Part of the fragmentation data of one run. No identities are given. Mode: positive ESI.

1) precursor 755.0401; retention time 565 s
abundant: 175.1354 563.3732 447.2927 505.3354 186.1237 506.3423 621.4201 679.4642 117.0902 389.2536 737.5043 157.1043
less abundant: 622.4379 108.0845

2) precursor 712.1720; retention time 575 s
abundant: 709.1687 710.1683
low abundance: 712.1646 708.1672 710.0889

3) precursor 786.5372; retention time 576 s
abundant: 786.5396
low abundance: 447.2947 505.3286 389.2477 784.1952 621.4211 563.3740 117.0905 783.1931 186.1246 679.4506 737.5024 157.1026 233.1730

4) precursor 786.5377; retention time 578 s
abundant: 786.5384
low abundance: 447.2936 621.4261 186.1236 563.3739 117.0910 389.2480 505.3336 175.1345 679.4577 737.5029 331.2122 506.3386 564.3822

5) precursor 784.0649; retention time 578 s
abundant: 505.3305 175.1333 117.0923 447.2905 389.2480 233.1755 563.3810
less abundant: 679.4592 448.2899 177.1198 738.5007 782.1796 157.1034 215.1463

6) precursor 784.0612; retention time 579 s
abundant: 563.3806 175.1340 447.2978 679.4637 621.4283 505.3347 215.1453 117.0891 622.4225 157.1035 737.5075 331.2091
less abundant: 157.1199 448.2924

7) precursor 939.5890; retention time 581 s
abundant: 939.5965
low abundance: 528.3032 937.5922 472.2372 471.2367 219.1803 416.1798 638.3086

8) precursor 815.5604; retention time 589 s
abundant: 815.5593
low abundance: 505.3405 117.0919 563.3698 621.4243 737.5013 389.2538 796.5496 622.4164 175.1334 157.1047 447.2952 795.5494 313.1999

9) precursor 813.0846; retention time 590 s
abundant: 505.3379 679.4591 447.2925 621.4156 117.0908 563.3779 737.4999 284.8120 680.4578 448.2997
less abundant: 99.0805 233.1763 215.1445 273.1860

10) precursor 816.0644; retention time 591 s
abundant: 816.0629
low abundance: 505.3373 447.2913 117.0912 679.4599 175.1339 737.5046 389.2551 621.4224 563.3805 738.5208 564.3897 233.1773 255.1549

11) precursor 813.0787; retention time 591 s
abundant: 621.4175 389.2530 505.3291 215.1457 117.0917 233.1775 447.2913 563.3805 795.5330 737.5004 186.1244 157.1236
less abundant: 679.4677 175.1343

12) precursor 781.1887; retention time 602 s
abundant: 781.1875
low abundance: 356.0699 357.0681 355.0714 372.1028 358.0680 431.0876 361.0292 359.0289 266.9974 285.0068 224.0640 223.0640 360.0314

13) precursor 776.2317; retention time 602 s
abundant: 355.0704
less abundant: 371.1017 223.0641 299.0636 356.0703 359.0297 429.0873 341.0175 281.0500 357.0695 285.0119 300.0641 430.0891 372.1042

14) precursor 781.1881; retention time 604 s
abundant: 781.1882
less abundant: 357.0712
low abundance: 355.0699 356.0729 299.0644 223.0644 359.0271 281.0521 371.0990 358.0649 431.0887 283.0538 301.0633 285.0139

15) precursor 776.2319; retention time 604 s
abundant: 355.0707
less abundant: 223.0635 299.0656 359.0289 371.1015 429.0929 356.0717 285.0113 281.0521 357.0701 341.0206 373.1010 149.0443 267.0026

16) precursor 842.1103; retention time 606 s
abundant: 679.4617 175.1332 621.4218 505.3286 117.0920 737.5181 680.4539 389.2535 99.0817 233.1733 506.3322 447.2922 563.3760 313.1983

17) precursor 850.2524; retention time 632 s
abundant: 355.0710
less abundant: 371.1008 356.0730 299.0624 359.0296 429.0887 223.0651 357.0689 281.0522 285.0113 341.0189 372.1041 360.0279
low abundance: 373.0965

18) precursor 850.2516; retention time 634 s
abundant: 355.0721 356.0700
less abundant: 371.1007 359.0308 299.0618 357.0657 429.0855 223.0644 341.0215 285.0126 372.0992 445.1185 281.0530
low abundance: 225.0452

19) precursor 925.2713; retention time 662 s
abundant: 355.0709 371.1014
less abundant: 356.0702 429.0900 359.0285 299.0633 357.0708 341.0193 223.0645 281.0524 445.1188 430.0884 285.0119
low abundance: 372.1006

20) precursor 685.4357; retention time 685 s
abundant: 685.4383
low abundance: 622.0319

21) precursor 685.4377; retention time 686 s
abundant: 685.4386
low abundance: 245.9065

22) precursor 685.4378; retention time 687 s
abundant: 685.4377
low abundance: 685.2505

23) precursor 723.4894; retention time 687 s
abundant: 685.4378
less abundant: 686.4408 607.3925 551.3298 495.2686
low abundance: 663.4536 608.3976 552.3344 687.4425 496.2799 664.4538

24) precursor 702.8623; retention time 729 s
abundant: 226.9516
less abundant: 158.9638 362.9257
low abundance: 430.9164 294.9400 90.9768 227.9566 228.9582 644.0126 498.9016 280.8973

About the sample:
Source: Homo sapiens
Acquired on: maXis
This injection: clinical group: pregnant; method: C18 RP-UHPLC, positive, Bruker maXis Impact; material: urine; treatment: before probiotic supplement
Title: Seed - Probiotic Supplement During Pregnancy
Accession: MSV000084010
